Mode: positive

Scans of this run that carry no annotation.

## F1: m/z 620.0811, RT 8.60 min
high [above 25% of base peak]	618.469, 325.277, 551.138, 536.846, 164.922, 485.895, 603.178, 297.000, 331.201, 554.793, 579.144, 288.930, 530.355, 443.208, 457.849, 617.406, 277.009, 572.268

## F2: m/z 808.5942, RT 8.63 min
high [above 25% of base peak]	808.593, 184.071, 749.512, 134.999, 335.171, 200.962, 751.531, 641.910, 665.072, 301.220, 627.546, 700.784, 214.257, 185.075, 625.525, 750.593, 208.014, 499.376

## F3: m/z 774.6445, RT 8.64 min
high [above 25% of base peak]	184.075, 656.738
mid [5-25%]	418.882, 617.450, 226.906, 226.951, 526.832, 362.933, 590.841, 413.266, 676.991, 570.769, 327.236, 228.955, 347.280, 461.309, 626.782, 638.707

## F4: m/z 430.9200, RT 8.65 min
high [above 25% of base peak]	158.965, 226.953, 200.956, 151.079, 300.892
mid [5-25%]	123.090, 162.059, 323.255, 374.246, 317.208, 390.859, 322.197, 423.158, 314.919, 340.185, 373.246, 412.124, 137.058

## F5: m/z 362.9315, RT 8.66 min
high [above 25% of base peak]	158.967, 300.889, 140.960, 227.963, 303.150, 90.978, 242.053, 256.028, 360.310, 226.951, 310.215, 361.259, 140.986, 361.176, 205.136, 165.165, 339.228, 323.262

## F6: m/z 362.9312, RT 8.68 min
high [above 25% of base peak]	207.099, 215.041, 230.065, 281.139, 284.892, 183.071, 300.888, 218.940, 338.154, 283.885, 342.236, 226.951, 158.963, 301.880, 160.971, 357.231

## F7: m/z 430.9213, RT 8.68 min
high [above 25% of base peak]	158.968, 165.093, 166.092, 342.885, 121.107, 273.223, 312.304, 324.910, 146.985, 358.115, 416.166, 119.087, 429.323, 226.955, 154.986, 300.891, 387.146, 312.195

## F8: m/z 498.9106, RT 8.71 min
high [above 25% of base peak]	226.953, 158.966, 390.854, 431.191, 429.291, 278.897, 197.082, 227.957
mid [5-25%]	303.091, 339.261, 245.188, 301.887, 391.867, 496.285, 286.139, 415.232, 457.183, 385.237

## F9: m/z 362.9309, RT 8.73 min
high [above 25% of base peak]	158.967, 226.956, 300.890, 201.199, 301.869, 235.134, 149.130, 320.859, 289.177, 242.069, 149.023, 311.183, 230.065, 339.231, 242.927, 162.934, 283.872, 361.149

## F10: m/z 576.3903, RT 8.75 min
high [above 25% of base peak]	576.394, 226.957, 308.909, 249.155, 279.240, 400.869, 320.880, 375.942, 415.873, 520.724, 377.228, 381.298, 514.900, 172.103, 193.076, 302.942, 339.242, 392.848

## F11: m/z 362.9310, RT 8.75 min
high [above 25% of base peak]	158.965, 95.083, 278.917, 245.153, 300.883, 337.211, 361.278, 122.116, 360.322, 226.955, 301.887, 307.204
mid [5-25%]	123.044, 340.236, 251.135, 230.068, 282.873, 321.218

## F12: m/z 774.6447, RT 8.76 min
high [above 25% of base peak]	184.076, 226.958
mid [5-25%]	433.989, 381.302, 98.984, 433.259, 675.697, 185.079, 242.927, 413.280, 362.933, 177.166, 438.207, 608.350, 772.505, 186.082, 438.241, 771.847

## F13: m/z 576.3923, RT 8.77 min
high [above 25% of base peak]	139.109, 348.858, 397.160, 333.890, 389.345, 434.325, 450.837, 120.043, 228.736, 415.877, 362.935, 177.121, 573.390, 574.443, 576.397, 224.100, 279.240, 513.830

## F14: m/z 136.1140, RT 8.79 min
high [above 25% of base peak]	121.090, 106.065, 120.081, 122.095, 107.070
mid [5-25%]	136.115, 121.112, 115.058, 105.056, 93.058, 94.063, 118.071, 120.104, 134.097, 120.008

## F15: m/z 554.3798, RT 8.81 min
high [above 25% of base peak]	554.375, 372.873, 408.302, 424.329, 158.960, 262.924, 166.094, 195.100, 288.926, 418.976, 551.358, 492.378, 280.905, 303.171, 233.182, 340.189, 345.247, 506.821

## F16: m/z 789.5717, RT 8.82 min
high [above 25% of base peak]	184.075, 789.573
mid [5-25%]	185.077, 786.596, 605.577, 186.080, 450.220, 137.061, 607.305, 583.892, 282.903, 787.077, 589.565
low [below 5%]	612.805, 362.941, 604.566, 380.929, 563.853

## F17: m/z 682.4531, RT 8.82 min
high [above 25% of base peak]	405.357, 189.165, 203.181, 528.398, 109.104, 423.366, 187.150, 229.204, 138.060, 95.085, 527.395, 231.171, 133.085, 406.354, 297.252, 177.163, 255.214, 327.228

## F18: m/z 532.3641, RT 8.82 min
high [above 25% of base peak]	532.362, 530.290, 166.087
mid [5-25%]	395.223, 319.182, 474.846, 349.312, 377.221, 396.886, 530.479, 308.916, 309.906, 329.240, 381.302, 449.296, 416.986, 447.282, 262.927

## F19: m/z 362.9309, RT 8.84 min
high [above 25% of base peak]	341.238, 158.966, 323.230, 226.952, 240.060, 322.193, 191.060, 361.178, 300.892, 361.152, 206.132, 361.240, 345.259, 359.252, 361.210, 265.080, 130.158, 267.259

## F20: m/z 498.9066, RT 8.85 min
high [above 25% of base peak]	226.958, 158.968, 322.868, 327.196, 367.173, 422.830, 107.966, 423.219, 323.871, 353.281, 217.089, 323.218, 160.966, 304.857, 325.241, 398.879, 383.193
mid [5-25%]	330.184

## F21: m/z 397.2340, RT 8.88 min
high [above 25% of base peak]	329.249, 186.075, 194.939, 245.100, 150.133, 342.244, 358.315, 395.227, 334.199, 247.089, 266.125, 316.107, 343.954, 303.181, 263.162
mid [5-25%]	135.113, 330.245, 384.854

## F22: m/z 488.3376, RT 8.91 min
high [above 25% of base peak]	488.333, 316.089, 322.258, 150.131, 447.265, 216.928, 330.896, 308.913, 354.914, 486.509
mid [5-25%]	313.163, 350.913, 407.197, 340.787, 358.876, 200.947, 222.937, 324.229

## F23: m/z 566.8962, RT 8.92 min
high [above 25% of base peak]	158.964, 226.955, 188.103, 246.905, 322.867, 458.846, 321.205, 419.220, 463.329, 318.755, 228.955, 429.296, 115.075, 408.302, 565.272, 320.196, 460.826, 494.394

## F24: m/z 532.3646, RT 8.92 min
high [above 25% of base peak]	532.369, 329.248, 244.935, 307.131, 262.926, 221.113, 242.930, 325.137, 377.894, 309.913, 330.248, 296.952, 226.954, 330.918, 397.240, 529.370, 418.878, 288.940

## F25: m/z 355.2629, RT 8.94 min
high [above 25% of base peak]	222.902, 107.089, 193.198, 306.193, 119.087, 223.906
mid [5-25%]	272.891, 295.147, 134.999

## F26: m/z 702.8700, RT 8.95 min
high [above 25% of base peak]	226.955, 430.917, 362.927, 398.255, 330.238, 617.999, 311.896, 640.242, 117.057, 270.971, 339.294, 384.323, 699.883, 700.510, 379.032, 243.020
mid [5-25%]	363.940, 439.220

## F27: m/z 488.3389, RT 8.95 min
high [above 25% of base peak]	488.332, 312.902, 376.891, 430.360, 240.929, 230.035, 226.948, 320.139, 109.080, 150.133, 308.908, 158.973, 269.140, 486.331, 486.411, 162.960, 267.119, 352.897

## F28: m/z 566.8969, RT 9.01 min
high [above 25% of base peak]	226.954, 158.966, 160.971, 347.919
mid [5-25%]	227.961, 291.164, 330.896, 123.042, 226.738, 233.130, 300.878, 340.883, 173.084, 489.151, 169.049, 437.853, 415.865, 431.170

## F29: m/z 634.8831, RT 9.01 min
high [above 25% of base peak]	226.952, 362.932, 430.915, 492.828, 186.127, 632.453, 513.839, 345.214, 294.944, 313.194, 430.944, 523.279
mid [5-25%]	363.935, 158.966, 270.984, 421.354, 431.924, 374.227

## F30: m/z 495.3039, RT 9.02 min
high [above 25% of base peak]	495.306
mid [5-25%]	158.971, 123.117, 226.952, 235.137, 284.200, 288.920, 441.212, 321.012, 112.898, 344.874, 245.110, 359.854, 493.275, 125.001, 156.160, 200.127, 140.960

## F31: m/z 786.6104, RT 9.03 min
high [above 25% of base peak]	184.076
mid [5-25%]	185.083, 226.953, 786.611, 183.823, 524.450, 605.551, 393.299, 603.566, 389.196, 362.941, 378.931, 354.970, 251.207, 594.795, 486.834, 655.234, 482.846

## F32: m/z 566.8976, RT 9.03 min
high [above 25% of base peak]	226.956, 158.966, 235.128, 360.858, 158.993
mid [5-25%]	564.837, 413.276, 334.891, 322.862, 296.990, 347.214, 416.852, 397.279, 428.855, 390.855, 322.243, 527.444, 347.247

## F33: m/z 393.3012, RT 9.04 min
high [above 25% of base peak]	149.025, 151.032, 219.096, 95.087, 162.054, 200.925, 117.076, 135.004, 150.024, 302.897, 131.008, 222.919, 178.092, 300.888, 258.048
mid [5-25%]	121.021

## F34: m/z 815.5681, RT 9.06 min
high [above 25% of base peak]	815.563, 440.188, 670.797, 686.782, 650.667, 106.955, 812.568, 430.930, 184.080, 204.159, 251.192, 700.762, 493.487, 633.827, 674.798, 700.841, 265.969, 293.110

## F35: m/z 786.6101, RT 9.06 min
high [above 25% of base peak]	184.075
mid [5-25%]	786.613, 226.954, 185.081, 339.302, 466.880, 276.940, 248.292, 447.919, 364.235, 534.856, 577.522, 517.305, 267.272, 124.999, 565.423, 302.215, 394.313

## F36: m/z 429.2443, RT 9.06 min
high [above 25% of base peak]	158.966, 226.952, 116.051, 226.008, 263.143, 181.076, 312.297, 109.100
mid [5-25%]	251.122, 310.281, 90.978, 333.174, 260.040, 427.290, 273.236, 223.091, 227.957, 427.196

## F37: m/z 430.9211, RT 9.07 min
high [above 25% of base peak]	158.967, 226.948, 311.301, 306.242
mid [5-25%]	90.977, 411.376, 411.219, 429.321, 109.100, 300.885, 332.843, 302.215, 222.984, 193.057

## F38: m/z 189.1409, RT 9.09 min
high [above 25% of base peak]	134.098, 149.121, 115.054, 173.105, 174.133
mid [5-25%]	150.121, 175.148, 161.032, 118.968, 135.103, 159.091

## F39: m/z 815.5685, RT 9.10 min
high [above 25% of base peak]	184.076, 815.557, 302.714, 811.677, 629.545, 505.308, 429.230, 712.443, 720.786, 381.293, 208.004
mid [5-25%]	653.320, 733.645, 733.683, 366.159, 631.810, 370.203, 631.595

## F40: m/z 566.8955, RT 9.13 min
high [above 25% of base peak]	226.954, 158.964
mid [5-25%]	231.053, 279.127, 312.329, 243.207, 305.257, 187.146, 282.198, 322.862, 265.197, 135.057, 173.079, 451.209, 523.853, 564.392, 548.236, 362.922

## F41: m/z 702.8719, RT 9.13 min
high [above 25% of base peak]	226.954, 362.338, 360.328, 361.331, 363.340, 362.934, 177.055, 526.818
mid [5-25%]	135.115, 270.984, 295.955, 363.301, 345.236, 184.072, 698.820, 622.048, 504.517, 536.796

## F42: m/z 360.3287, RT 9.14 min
high [above 25% of base peak]	158.965, 95.087, 306.287, 316.238, 226.953, 90.975, 127.144, 140.958, 240.057, 230.053, 341.214, 162.949, 358.383, 240.165

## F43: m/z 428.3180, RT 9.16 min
high [above 25% of base peak]	226.953, 158.968, 90.979, 224.103, 246.927, 345.839, 123.082, 357.227, 311.309, 323.871, 319.193, 142.938
mid [5-25%]	123.044, 325.169, 121.105, 312.167

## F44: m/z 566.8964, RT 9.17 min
high [above 25% of base peak]	226.954, 158.964
mid [5-25%]	159.976, 395.262, 103.016, 197.076, 211.093, 233.139, 229.962, 477.430, 211.163, 227.964, 377.375, 344.216, 519.430, 487.941, 565.277, 213.128

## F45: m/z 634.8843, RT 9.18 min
high [above 25% of base peak]	226.954
mid [5-25%]	227.959, 370.878, 296.099, 295.158, 499.389, 388.863, 310.916, 390.182, 158.805, 300.892, 319.161, 344.209, 501.014, 633.366, 263.130, 360.322, 633.161

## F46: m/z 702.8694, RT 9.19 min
high [above 25% of base peak]	226.954, 362.928, 158.968, 430.929
mid [5-25%]	294.949, 278.894, 655.117, 344.885, 184.076, 430.852, 499.193, 242.937, 308.912, 361.169, 537.487, 238.998, 433.342, 566.252

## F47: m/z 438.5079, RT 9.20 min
high [above 25% of base peak]	438.509
mid [5-25%]	135.122, 301.199, 436.226, 302.217, 186.227, 158.965, 371.177, 255.210, 324.867, 382.239, 434.682, 249.155

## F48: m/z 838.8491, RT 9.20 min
high [above 25% of base peak]	430.917, 226.956, 362.930, 618.291, 834.561, 106.951, 200.956, 437.185, 522.811, 360.348, 532.916, 633.857, 224.112, 431.918, 748.489, 692.736, 658.790, 498.918

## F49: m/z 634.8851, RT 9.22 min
high [above 25% of base peak]	226.953, 158.962
mid [5-25%]	295.147, 300.892, 399.217, 359.963, 265.171, 193.101, 576.351, 327.221, 478.330, 228.969, 594.858, 157.031, 422.822, 473.793, 296.129, 470.852

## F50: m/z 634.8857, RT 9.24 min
high [above 25% of base peak]	226.953, 158.967, 453.283, 498.918
mid [5-25%]	295.120, 137.107, 191.773, 456.347, 600.868, 275.161, 514.485, 159.973, 274.096, 135.004, 485.824, 576.365, 273.118, 413.284

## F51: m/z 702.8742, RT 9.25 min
high [above 25% of base peak]	226.953
mid [5-25%]	184.074, 362.932, 227.966, 398.879, 294.943, 228.964, 658.519, 158.961, 503.793, 147.011, 184.980, 431.348, 278.901, 226.990, 367.223, 283.175, 364.957

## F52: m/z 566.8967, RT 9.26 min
high [above 25% of base peak]	226.953, 158.967
mid [5-25%]	215.135, 175.153, 263.166, 421.329, 123.040, 339.286, 294.949, 180.102, 227.954, 402.884, 228.958, 337.269, 388.863, 458.808, 280.922, 455.820

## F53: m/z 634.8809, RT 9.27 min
high [above 25% of base peak]	226.955, 158.966, 362.939
mid [5-25%]	333.210, 306.218, 299.010, 283.118, 363.931, 549.369, 361.210, 434.312, 277.231, 227.959, 633.041, 90.981, 565.050, 633.156, 593.471

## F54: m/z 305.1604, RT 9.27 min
high [above 25% of base peak]	305.161, 91.057, 212.240, 222.886

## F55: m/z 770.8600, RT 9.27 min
high [above 25% of base peak]	226.954, 184.075, 362.929, 164.010, 363.930, 432.920, 218.923
mid [5-25%]	227.968, 522.801, 632.650, 185.075, 566.887, 720.711, 540.787, 749.595, 768.564, 129.987, 315.191

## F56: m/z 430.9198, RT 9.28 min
high [above 25% of base peak]	158.965, 226.955, 90.976, 400.861, 228.952, 223.966, 301.883, 150.131
mid [5-25%]	293.178, 415.293, 429.387, 289.221, 410.396, 311.292, 429.185, 429.329, 363.229, 161.138

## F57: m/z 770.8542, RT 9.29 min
high [above 25% of base peak]	226.956, 184.075, 294.949, 362.932, 430.918, 711.542, 740.388, 164.013
mid [5-25%]	382.897, 469.846, 768.586, 363.932, 709.527, 587.532, 336.930, 451.230, 490.313, 585.527

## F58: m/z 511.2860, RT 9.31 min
high [above 25% of base peak]	142.940
mid [5-25%]	125.097, 136.114, 240.926, 143.934, 292.095, 144.938, 175.043, 262.185, 175.114, 378.339, 106.951, 232.933, 280.910, 414.268, 412.819, 509.324, 249.142

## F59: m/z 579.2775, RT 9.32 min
high [above 25% of base peak]	164.923, 142.939, 158.968
mid [5-25%]	226.960, 511.295, 382.843, 431.356, 198.963, 380.862, 393.302, 545.374, 449.317, 416.905, 393.871, 124.994, 259.174, 398.884, 238.949

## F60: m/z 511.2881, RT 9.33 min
high [above 25% of base peak]	142.939
mid [5-25%]	144.940, 165.078, 337.196, 149.031, 185.134, 262.904, 369.346, 360.849, 207.105, 452.304, 479.284, 400.845, 508.337, 509.298, 220.932, 330.871, 283.232
